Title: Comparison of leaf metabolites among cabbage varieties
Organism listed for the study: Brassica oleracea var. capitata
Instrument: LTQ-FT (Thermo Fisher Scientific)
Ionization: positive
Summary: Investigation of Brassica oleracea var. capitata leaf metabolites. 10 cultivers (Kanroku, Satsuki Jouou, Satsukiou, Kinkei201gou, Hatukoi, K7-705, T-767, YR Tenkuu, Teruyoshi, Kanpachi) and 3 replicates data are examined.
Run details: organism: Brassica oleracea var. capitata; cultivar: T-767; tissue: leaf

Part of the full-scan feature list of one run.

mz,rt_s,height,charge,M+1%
224.186,1591,4.0e4,-,-
241.074,1591,8.3e3,-,-
324.207,1591,7.2e3,-,-
308.000,1593,1.5e4,-,-
207.159,1593,1.4e4,-,-
224.181,1593,9.6e3,-,-
223.610,1594,1.2e4,-,-
810.954,1594,9.1e3,-,-
1124.612,1594,6.5e3,-,-
469.347,1596,9.9e3,-,-
1101.736,1596,9.2e3,-,-
382.029,1599,1.8e4,-,-
540.593,1599,7.3e3,3,109
143.118,1601,9.6e3,-,-
376.023,1601,8.5e3,-,-
978.322,1603,3.3e4,-,-
294.264,1603,1.3e4,-,-
198.185,1605,1.4e4,-,-
737.213,1605,1.3e4,-,-
381.035,1607,2.7e4,-,-
470.356,1609,2.7e4,-,-
1141.655,1609,9.5e3,-,-
378.017,1609,4.8e3,-,-
811.401,1611,3.0e4,-,-
143.118,1611,1.1e4,-,-
611.264,1611,7.8e3,-,-
1495.721,1616,2.2e4,-,-
811.903,1618,1.2e4,-,-
811.876,1618,5.1e3,-,-
249.206,1620,2.3e4,-,-
380.041,1620,1.2e4,-,-
224.011,1620,1.0e4,-,-
239.211,1620,1.0e4,-,-
469.340,1620,9.6e3,-,-
236.180,1622,1.1e4,-,-
541.280,1624,2.7e4,-,-
382.029,1624,2.1e4,-,-
224.185,1624,1.9e4,-,-
495.113,1624,1.5e4,-,-
391.284,1626,1.1e4,-,-
